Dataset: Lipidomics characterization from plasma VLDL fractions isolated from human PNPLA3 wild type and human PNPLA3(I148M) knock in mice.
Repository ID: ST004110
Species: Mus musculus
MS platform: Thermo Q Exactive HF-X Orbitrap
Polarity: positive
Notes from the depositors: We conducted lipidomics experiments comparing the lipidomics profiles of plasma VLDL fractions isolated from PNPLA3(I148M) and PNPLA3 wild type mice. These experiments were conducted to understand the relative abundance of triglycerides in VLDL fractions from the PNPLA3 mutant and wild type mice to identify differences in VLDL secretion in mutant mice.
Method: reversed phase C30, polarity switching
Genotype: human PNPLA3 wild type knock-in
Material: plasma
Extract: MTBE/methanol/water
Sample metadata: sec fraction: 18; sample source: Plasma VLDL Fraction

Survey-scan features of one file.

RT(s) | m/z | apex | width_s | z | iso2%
1148 | 373.1833 | 1.3e5 | 42 | - | -
1149 | 700.6069 | 3.6e5 | 88 | - | -
1149 | 407.3348 | 1.4e5 | 13 | - | -
1149 | 249.1462 | 1.3e5 | 13 | - | -
1149 | 294.2277 | 1.3e5 | 8 | - | -
1150 | 392.2877 | 1.8e5 | 29 | - | -
1150 | 240.1080 | 1.4e5 | 28 | - | -
1150 | 233.1537 | 1.0e5 | 4 | - | -
1151 | 1017.8935 | 3.5e5 | 7 | 1 | -
1151 | 995.9126 | 3.2e5 | 6 | 1 | -
1151 | 218.1080 | 1.7e5 | 231 | - | -
1151 | 281.2335 | 1.3e5 | 16 | - | -
1151 | 259.1519 | 1.3e5 | 45 | - | -
1151 | 740.7008 | 1.2e5 | 11 | - | -
1151 | 261.1962 | 1.1e5 | 11 | - | -
1152 | 270.1425 | 1.2e5 | 27 | - | -
1152 | 243.0194 | 1.2e5 | 8 | - | -
1152 | 801.4950 | 1.2e5 | 7 | - | -
1153 | 263.1866 | 1.4e5 | 69 | - | -
1153 | 419.3150 | 1.3e5 | 25 | - | -
1153 | 725.6883 | 1.1e5 | 16 | - | -
1154 | 591.5650 | 3.4e5 | 100 | - | -
1154 | 344.1761 | 3.0e5 | 264 | - | -
1154 | 240.1807 | 1.0e5 | 6 | - | -
1155 | 414.2698 | 1.7e5 | 110 | - | -
1155 | 282.1175 | 1.6e5 | 117 | - | -
1155 | 230.1752 | 1.6e5 | 19 | - | -
1155 | 323.2190 | 1.4e5 | 36 | - | -
1155 | 321.2035 | 1.3e5 | 9 | - | -
1155 | 315.1224 | 1.2e5 | 8 | - | -
1155 | 497.4247 | 1.2e5 | 17 | - | -
1155 | 245.1607 | 1.2e5 | 8 | - | -
1155 | 466.3751 | 1.1e5 | 8 | - | -
1155 | 703.5404 | 1.0e5 | 12 | - | -
1155 | 409.3121 | 3.2e5 | 188 | - | -
1155 | 339.1392 | 2.7e5 | 159 | - | -
1155 | 353.2296 | 1.5e5 | 8 | - | -
1155 | 265.1324 | 1.5e5 | 11 | - | -
1155 | 258.1562 | 1.4e5 | 47 | - | -
1155 | 669.6287 | 1.4e5 | 15 | - | -
1155 | 406.2930 | 1.3e5 | 54 | - | -
1155 | 531.5253 | 1.3e5 | 17 | - | -
1155 | 339.2140 | 1.2e5 | 28 | - | -
1155 | 368.3159 | 1.1e5 | 11 | - | -
1155 | 204.1240 | 1.1e5 | 5 | - | -
1156 | 328.2540 | 4.9e5 | 270 | - | -
1156 | 365.1924 | 1.4e5 | 48 | - | -
1156 | 429.3190 | 1.4e5 | 18 | - | -
1156 | 321.2642 | 1.3e5 | 11 | - | -
1156 | 309.1671 | 1.3e5 | 9 | - | -
1157 | 812.6558 | 2.1e5 | 4 | - | -
1157 | 740.5790 | 1.5e5 | 13 | - | -
1157 | 341.1570 | 1.4e5 | 25 | - | -
1157 | 341.2298 | 1.2e5 | 29 | - | -
1157 | 337.1379 | 1.2e5 | 10 | - | -
1157 | 289.1165 | 1.1e5 | 10 | - | -
1158 | 420.3319 | 1.6e5 | 81 | - | -
1158 | 364.3055 | 1.5e5 | 8 | - | -
1158 | 373.1831 | 1.4e5 | 8 | - | -
1158 | 271.1764 | 1.4e5 | 47 | - | -
1159 | 399.3083 | 4.7e5 | 329 | - | -
1159 | 283.0701 | 1.2e5 | 16 | - | -
1159 | 337.1981 | 1.0e5 | 7 | - | -
1160 | 549.5368 | 1.5e5 | 4 | - | -
1160 | 264.1810 | 1.4e5 | 9 | - | -
1160 | 343.2457 | 1.3e5 | 7 | - | -
1161 | 477.4783 | 1.5e5 | 33 | - | -
1161 | 413.3238 | 1.5e5 | 55 | - | -
1161 | 228.1457 | 1.3e5 | 18 | - | -
1161 | 212.1758 | 1.3e5 | 6 | - | -
1161 | 381.3403 | 1.3e5 | 16 | - | -
1162 | 971.7106 | 1.7e5 | 4 | - | -
1162 | 293.2087 | 1.3e5 | 13 | - | -
1162 | 262.0503 | 1.1e5 | 4 | - | -
1162 | 267.1930 | 1.1e5 | 8 | - | -
1162 | 323.1826 | 1.8e5 | 338 | - | -
1162 | 761.6725 | 1.7e5 | 33 | - | -
1162 | 637.6251 | 1.6e5 | 130 | - | -
1162 | 243.1816 | 1.3e5 | 7 | - | -
1162 | 278.1602 | 1.2e5 | 6 | - | -
1162 | 692.6154 | 1.1e5 | 6 | - | -
1163 | 562.5756 | 1.5e5 | 56 | - | -
1163 | 229.1048 | 1.3e5 | 30 | - | -
1164 | 268.1398 | 1.9e5 | 128 | - | -
1164 | 281.1722 | 1.7e5 | 297 | - | -
1164 | 372.2802 | 1.7e5 | 214 | - | -
1164 | 785.6886 | 1.7e5 | 11 | - | -
1164 | 746.6616 | 1.4e5 | 7 | - | -
1164 | 272.1857 | 1.3e5 | 11 | - | -
1164 | 660.6099 | 1.0e5 | 8 | - | -
1165 | 341.2661 | 3.9e5 | 423 | - | -
1165 | 407.3346 | 1.3e5 | 16 | - | -
1165 | 267.1440 | 1.2e5 | 10 | - | -
1165 | 220.9346 | 1.1e5 | 17 | - | -
1166 | 916.7403 | 3.4e5 | 13 | 1 | -
1166 | 222.1348 | 1.7e5 | 22 | - | -
1166 | 248.1868 | 1.6e5 | 85 | - | -
1166 | 240.1530 | 1.3e5 | 64 | - | -
1166 | 207.1493 | 1.3e5 | 3 | - | -
1166 | 875.7572 | 1.3e5 | 9 | - | -
1166 | 211.1693 | 1.2e5 | 4 | - | -
1166 | 251.2231 | 1.1e5 | 10 | - | -
1166 | 278.2689 | 1.1e5 | 11 | - | -
1167 | 840.7084 | 1.9e5 | 15 | - | -
1167 | 216.1595 | 1.4e5 | 33 | - | -
1167 | 265.1267 | 1.3e5 | 8 | - | -
1167 | 279.1444 | 1.2e5 | 6 | - | -
1167 | 432.2382 | 1.2e5 | 4 | - | -
1167 | 215.1390 | 1.1e5 | 12 | - | -
1167 | 890.7245 | 1.1e5 | 11 | - | -
1168 | 235.1181 | 1.3e5 | 7 | - | -
1169 | 320.2559 | 1.4e5 | 28 | - | -
1169 | 295.2244 | 1.2e5 | 4 | - | -
1169 | 475.3936 | 1.1e5 | 17 | - | -
1169 | 561.5723 | 3.7e5 | 118 | - | -
1169 | 311.2557 | 1.9e5 | 205 | - | -
1169 | 605.5990 | 1.9e5 | 12 | - | -
1169 | 744.6737 | 1.9e5 | 84 | - | -
1169 | 244.1405 | 1.8e5 | 204 | - | -
1169 | 483.2719 | 1.6e5 | 10 | - | -
1169 | 373.1832 | 1.4e5 | 23 | - | -
1169 | 211.1441 | 1.4e5 | 20 | - | -
1169 | 210.1700 | 1.3e5 | 8 | - | -
1169 | 429.3187 | 1.3e5 | 8 | - | -
1169 | 706.5940 | 1.2e5 | 8 | - | -
1169 | 354.2850 | 1.2e5 | 13 | - | -
1169 | 235.1914 | 1.2e5 | 13 | - | -
1170 | 272.1548 | 2.9e5 | 236 | - | -
1171 | 343.2242 | 2.0e5 | 125 | - | -
1171 | 766.7174 | 1.8e5 | 49 | - | -
1171 | 689.6430 | 1.5e5 | 63 | - | -
1171 | 513.4198 | 1.4e5 | 65 | - | -
1171 | 343.2457 | 1.4e5 | 11 | - | -
1171 | 261.1961 | 1.4e5 | 16 | - | -
1171 | 224.9142 | 1.4e5 | 21 | - | -
1171 | 277.2020 | 1.3e5 | 30 | - | -
1171 | 302.2336 | 1.2e5 | 32 | - | -
1171 | 577.5679 | 1.2e5 | 8 | - | -
1172 | 226.9515 | 3.3e5 | 277 | - | -
1172 | 385.2925 | 2.2e5 | 246 | - | -
1172 | 705.5912 | 2.1e5 | 282 | - | -
1172 | 665.5993 | 1.9e5 | 145 | - | -
1172 | 360.3237 | 1.4e5 | 39 | - | -
1172 | 265.1323 | 1.3e5 | 8 | - | -
1172 | 210.0985 | 1.3e5 | 20 | - | -
1172 | 251.1253 | 1.2e5 | 18 | - | -
1172 | 321.2036 | 1.1e5 | 9 | - | -
1173 | 275.1236 | 4.0e5 | 160 | - | -
1173 | 867.7267 | 2.0e5 | 27 | - | -
1173 | 791.6927 | 1.9e5 | 27 | - | -
1173 | 408.3323 | 1.7e5 | 54 | - | -
1173 | 335.9783 | 1.4e5 | 9 | - | -
1173 | 240.1079 | 1.3e5 | 11 | - | -
1173 | 281.2336 | 1.2e5 | 20 | - | -
1173 | 364.3055 | 1.2e5 | 5 | - | -
1174 | 947.7106 | 4.6e5 | 7 | 1 | -
1174 | 499.4037 | 1.1e5 | 9 | - | -
1174 | 349.2346 | 1.1e5 | 8 | - | -
1175 | 1013.7928 | 2.0e5 | 3 | - | -
1175 | 688.5214 | 1.5e5 | 32 | - | -
1175 | 477.4785 | 1.2e5 | 18 | - | -
1176 | 997.7271 | 2.9e5 | 5 | 1 | -
1176 | 659.6047 | 2.1e5 | 254 | - | -
1176 | 735.6380 | 1.7e5 | 45 | - | -
1176 | 381.3406 | 1.1e5 | 9 | - | -
1176 | 222.1348 | 1.4e5 | 18 | - | -
1176 | 419.3147 | 1.1e5 | 7 | - | -
1176 | 248.1121 | 1.1e5 | 14 | - | -
1177 | 293.2085 | 1.5e5 | 6 | - | -
1177 | 339.2140 | 1.3e5 | 11 | - | -
1177 | 262.1130 | 1.2e5 | 16 | - | -
1178 | 217.1197 | 1.4e5 | 20 | - | -
1179 | 740.5781 | 1.3e5 | 16 | - | -
1180 | 816.7083 | 5.0e5 | 11 | 1 | -
1180 | 232.1545 | 2.6e5 | 82 | - | -
1180 | 821.6635 | 2.5e5 | 7 | - | -
1180 | 221.1012 | 1.7e5 | 189 | - | -
1180 | 510.4041 | 1.5e5 | 18 | - | -
1180 | 315.1225 | 1.2e5 | 11 | - | -
1181 | 866.7242 | 3.2e5 | 38 | - | -
1181 | 898.6980 | 2.3e5 | 9 | - | -
1181 | 787.6871 | 1.4e5 | 6 | - | -
1181 | 243.0194 | 1.4e5 | 25 | - | -
1181 | 210.0851 | 1.2e5 | 50 | - | -
1181 | 222.1714 | 1.1e5 | 9 | - | -
1182 | 268.1761 | 2.2e5 | 290 | - | -
1182 | 226.1298 | 1.8e5 | 40 | - | -
1182 | 297.2034 | 1.4e5 | 16 | - | -
1182 | 291.2538 | 1.4e5 | 43 | - | -
1182 | 295.2243 | 1.4e5 | 17 | - | -
1182 | 230.1751 | 1.3e5 | 10 | - | -
1182 | 706.5945 | 1.2e5 | 7 | - | -
1183 | 219.1449 | 2.4e5 | 255 | - | -
1183 | 283.1873 | 1.7e5 | 148 | - | -
1183 | 219.0859 | 1.7e5 | 157 | - | -
1183 | 307.2490 | 1.7e5 | 82 | - | -
1183 | 229.1048 | 1.6e5 | 6 | - | -
1183 | 320.2558 | 1.4e5 | 35 | - | -
1184 | 443.1831 | 3.3e5 | 117 | - | -
1184 | 916.7398 | 2.1e5 | 5 | - | -
1184 | 311.1446 | 1.6e5 | 74 | - | -
1184 | 209.1649 | 1.6e5 | 175 | - | -
1184 | 279.1577 | 1.4e5 | 22 | - | -
1184 | 549.5367 | 1.3e5 | 7 | - | -
1184 | 713.6565 | 1.8e5 | 16 | - | -
1184 | 335.2190 | 1.6e5 | 53 | - | -
1184 | 311.2077 | 1.2e5 | 7 | - | -
1185 | 281.2336 | 1.5e5 | 14 | - | -
1185 | 444.3236 | 1.5e5 | 16 | - | -
1186 | 395.3537 | 2.9e5 | 28 | - | -
1186 | 457.2773 | 2.5e5 | 383 | - | -
1186 | 357.1518 | 1.5e5 | 11 | - | -
1186 | 286.2376 | 1.3e5 | 38 | - | -
1186 | 240.1531 | 1.2e5 | 8 | - | -
1186 | 333.2397 | 1.2e5 | 10 | - | -
1186 | 275.1468 | 1.1e5 | 8 | - | -
1187 | 270.1425 | 1.3e5 | 11 | - | -
1187 | 240.1080 | 1.2e5 | 12 | - | -
1187 | 307.1880 | 1.2e5 | 6 | - | -
1187 | 739.7051 | 1.1e5 | 4 | - | -
1187 | 285.1922 | 1.0e5 | 12 | - | -
1188 | 1039.8096 | 1.9e5 | 4 | - | -
1188 | 248.1868 | 1.5e5 | 16 | - | -
1188 | 265.1325 | 1.5e5 | 8 | - | -
1188 | 201.1234 | 1.4e5 | 13 | - | -
1189 | 946.7709 | 1.7e5 | 11 | - | -
1189 | 801.4950 | 1.4e5 | 11 | - | -
1190 | 340.3322 | 1.5e5 | 121 | - | -
1190 | 218.1080 | 1.4e5 | 35 | - | -
1190 | 688.5216 | 1.4e5 | 4 | - | -
1190 | 323.2189 | 1.1e5 | 11 | - | -
1191 | 994.7863 | 2.0e5 | 6 | 1 | -
1191 | 421.3519 | 2.0e5 | 98 | - | -
1191 | 288.9218 | 1.2e5 | 20 | - | -
1191 | 264.1809 | 1.4e5 | 15 | - | -
1191 | 341.1117 | 1.3e5 | 34 | - | -
1192 | 939.7767 | 2.8e5 | 7 | 1 | -
1192 | 847.6791 | 2.2e5 | 20 | - | -
1192 | 746.6614 | 1.7e5 | 5 | - | -
1192 | 295.2128 | 1.7e5 | 133 | - | -
1192 | 204.1240 | 1.6e5 | 18 | - | -
1192 | 672.5262 | 1.4e5 | 10 | - | -
1192 | 364.3055 | 1.2e5 | 7 | - | -
1193 | 897.6950 | 4.8e5 | 6 | 1 | -
1193 | 246.1203 | 1.8e5 | 101 | - | -
1193 | 329.1569 | 1.7e5 | 25 | - | -
1193 | 669.6278 | 1.6e5 | 5 | - | -
1193 | 277.2020 | 1.4e5 | 18 | - | -
1193 | 343.2456 | 1.3e5 | 22 | - | -
1193 | 262.1130 | 1.3e5 | 5 | - | -
1193 | 325.2599 | 1.2e5 | 17 | - | -
1194 | 989.7939 | 4.2e5 | 7 | 1 | -
1194 | 369.2977 | 2.4e5 | 259 | - | -
1194 | 766.7187 | 1.4e5 | 8 | - | -
1195 | 263.1493 | 1.9e5 | 106 | - | -
1195 | 689.6930 | 1.7e5 | 23 | - | -
1195 | 341.1568 | 1.3e5 | 19 | - | -
1195 | 939.6849 | 1.3e5 | 5 | - | -
1195 | 353.2295 | 1.2e5 | 8 | - | -
1195 | 339.2503 | 1.1e5 | 5 | - | -
1196 | 761.6715 | 2.3e5 | 23 | - | -
1196 | 245.1361 | 1.6e5 | 98 | - | -
1196 | 645.6655 | 1.2e5 | 11 | - | -
1197 | 212.1757 | 1.5e5 | 17 | - | -
1197 | 230.1752 | 1.4e5 | 10 | - | -
1197 | 216.1594 | 1.3e5 | 20 | - | -
1197 | 215.1755 | 1.3e5 | 11 | - | -
1197 | 335.2188 | 1.2e5 | 4 | - | -
1198 | 966.7958 | 3.5e5 | 7 | - | -
1198 | 223.1176 | 3.0e5 | 301 | - | -
1198 | 633.6306 | 2.7e5 | 65 | - | -
1198 | 337.2344 | 1.8e5 | 239 | - | -
1198 | 679.6354 | 1.6e5 | 140 | - | -
1198 | 295.1513 | 1.3e5 | 5 | - | -
1198 | 235.1914 | 1.3e5 | 7 | - | -
1198 | 249.1707 | 2.3e5 | 229 | - | -
1198 | 830.7183 | 1.7e5 | 8 | - | -
1198 | 282.1175 | 1.6e5 | 37 | - | -
1198 | 407.3346 | 1.6e5 | 15 | - | -
1198 | 281.1721 | 1.4e5 | 32 | - | -
1198 | 228.1457 | 1.3e5 | 17 | - | -
1199 | 965.7018 | 3.1e5 | 6 | - | -
1199 | 496.3848 | 2.0e5 | 6 | - | -
1199 | 814.7149 | 1.5e5 | 44 | - | -
1199 | 278.1601 | 1.4e5 | 20 | - | -
1199 | 406.2931 | 1.4e5 | 20 | - | -
1200 | 261.1311 | 3.8e5 | 177 | - | -
1200 | 665.5990 | 2.1e5 | 27 | - | -
1200 | 255.1450 | 1.9e5 | 270 | - | -
1200 | 323.1453 | 1.7e5 | 217 | - | -
1200 | 475.3936 | 1.5e5 | 8 | - | -
1200 | 279.1574 | 1.4e5 | 6 | - | -
1201 | 252.1812 | 1.7e5 | 22 | - | -
1201 | 295.2243 | 1.5e5 | 12 | - | -
1201 | 444.3236 | 1.5e5 | 11 | - | -
1201 | 293.1969 | 1.4e5 | 13 | - | -
1201 | 432.2383 | 1.4e5 | 8 | - | -
1201 | 746.5641 | 1.3e5 | 6 | - | -
1201 | 333.2395 | 1.3e5 | 7 | - | -
1201 | 265.1264 | 1.1e5 | 8 | - | -
1202 | 551.2408 | 2.6e5 | 97 | - | -
1202 | 213.1710 | 1.9e5 | 431 | - | -
1202 | 245.1609 | 1.3e5 | 5 | - | -
1202 | 257.1723 | 1.3e5 | 6 | - | -
1203 | 261.2423 | 1.4e5 | 10 | - | -
1203 | 477.4781 | 1.3e5 | 21 | - | -
1203 | 409.3716 | 1.2e5 | 11 | - | -
1204 | 740.5765 | 2.0e5 | 9 | - | -
1204 | 313.1983 | 1.7e5 | 34 | - | -
1204 | 243.0913 | 1.3e5 | 10 | - | -
1205 | 213.1096 | 3.9e5 | 343 | - | -
1205 | 637.6248 | 1.6e5 | 41 | - | -
1205 | 590.6071 | 1.5e5 | 7 | - | -
1205 | 430.3641 | 1.4e5 | 6 | - | -
1205 | 218.1081 | 1.4e5 | 4 | - | -
1206 | 999.7410 | 2.5e5 | 3 | - | -
1207 | 923.7110 | 4.4e5 | 8 | 1 | -
1207 | 939.7765 | 3.1e5 | 6 | - | -
1207 | 726.6113 | 2.2e5 | 110 | - | -
1208 | 847.6788 | 2.8e5 | 4 | - | -
1208 | 408.3320 | 1.5e5 | 36 | - | -
1208 | 291.2537 | 1.3e5 | 11 | - | -
1209 | 265.2387 | 2.0e5 | 224 | - | -
1209 | 713.6561 | 1.9e5 | 14 | - | -
1209 | 689.6926 | 1.4e5 | 5 | - | -
1209 | 301.1263 | 1.2e5 | 9 | - | -
1210 | 331.1124 | 2.9e5 | 226 | - | -
1210 | 689.6426 | 2.2e5 | 11 | - | -
1210 | 281.1597 | 1.5e5 | 21 | - | -
1210 | 270.1424 | 1.4e5 | 12 | - | -
1210 | 243.0193 | 1.4e5 | 10 | - | -
1210 | 691.6117 | 1.3e5 | 11 | - | -
1210 | 701.5827 | 1.1e5 | 8 | - | -
1211 | 231.1451 | 3.4e5 | 131 | - | -
1211 | 941.7010 | 2.5e5 | 10 | - | -
1211 | 856.7392 | 2.2e5 | 6 | - | -
1211 | 257.1607 | 2.1e5 | 214 | - | -
1211 | 510.4035 | 1.9e5 | 22 | - | -
1211 | 883.7576 | 1.8e5 | 7 | - | -
1211 | 928.7338 | 1.7e5 | 11 | - | -
1211 | 259.1517 | 1.5e5 | 11 | - | -
1211 | 241.0696 | 1.4e5 | 9 | - | -
1211 | 265.1325 | 1.3e5 | 6 | - | -
1212 | 932.7707 | 3.8e5 | 6 | 1 | -
1212 | 889.7616 | 2.3e5 | 8 | - | -
1212 | 797.6635 | 2.2e5 | 6 | 1 | -
1212 | 249.1554 | 2.1e5 | 166 | - | -
1212 | 268.1398 | 1.6e5 | 5 | - | -
1212 | 335.2187 | 1.4e5 | 13 | - | -
1212 | 240.1529 | 1.3e5 | 10 | - | -
1213 | 211.1805 | 2.4e5 | 130 | - | -
1213 | 271.1764 | 1.7e5 | 16 | - | -
1213 | 452.3583 | 1.6e5 | 43 | - | -
1213 | 323.1454 | 1.6e5 | 9 | - | -
1213 | 483.2721 | 1.5e5 | 37 | - | -
1213 | 1017.8252 | 1.4e5 | 7 | - | -
1213 | 339.2503 | 1.3e5 | 5 | - | -
1214 | 221.1759 | 2.0e5 | 48 | - | -
1214 | 283.2129 | 1.9e5 | 239 | - | -
1214 | 542.4267 | 1.9e5 | 98 | - | -
1214 | 240.1706 | 1.7e5 | 90 | - | -
1214 | 257.1359 | 1.7e5 | 13 | - | -
1214 | 453.3982 | 1.6e5 | 60 | - | -
1214 | 620.5990 | 1.6e5 | 12 | - | -
1214 | 228.1456 | 1.4e5 | 5 | - | -
1215 | 207.0853 | 2.6e5 | 118 | - | -
1215 | 221.1011 | 1.7e5 | 19 | - | -
1216 | 237.0959 | 3.9e5 | 137 | - | -
1216 | 308.2430 | 2.0e5 | 40 | - | -
1216 | 266.1476 | 1.9e5 | 107 | - | -
1216 | 341.2298 | 1.5e5 | 14 | - | -
1217 | 915.7766 | 4.9e5 | 18 | 1 | -
1217 | 993.8148 | 2.6e5 | 10 | - | -
1217 | 217.6841 | 2.0e5 | 7 | - | -
1217 | 381.3402 | 1.7e5 | 8 | - | -
1218 | 891.6848 | 4.5e5 | 7 | 1 | -
1218 | 880.7182 | 3.0e5 | 7 | - | -
1218 | 283.1872 | 2.1e5 | 20 | - | -
1218 | 637.6250 | 1.9e5 | 5 | - | -
1218 | 360.1802 | 1.7e5 | 13 | - | -
1218 | 258.1813 | 1.1e5 | 5 | - | -
1219 | 619.5963 | 3.5e5 | 58 | - | -
1219 | 975.7417 | 3.4e5 | 7 | 1 | -
1219 | 938.8007 | 2.5e5 | 18 | - | -
1219 | 287.1466 | 2.0e5 | 254 | - | -
1219 | 338.2174 | 2.0e5 | 211 | - | -
1219 | 297.1670 | 2.0e5 | 34 | - | -
1219 | 913.7975 | 1.8e5 | 4 | - | -
1219 | 204.1239 | 1.7e5 | 6 | - | -
1219 | 291.2539 | 1.7e5 | 11 | - | -
1219 | 791.6900 | 1.6e5 | 15 | - | -
1219 | 373.1834 | 1.6e5 | 14 | - | -
1219 | 997.8045 | 3.3e5 | 10 | - | -
1219 | 214.1802 | 1.8e5 | 32 | - | -
1219 | 1041.8240 | 1.7e5 | 5 | - | -
1220 | 376.3186 | 4.4e5 | 177 | - | -
1220 | 517.2565 | 3.8e5 | 115 | - | -
1220 | 215.0791 | 3.6e5 | 214 | - | -
1220 | 393.3204 | 3.5e5 | 222 | - | -
1220 | 374.3028 | 3.3e5 | 140 | - | -
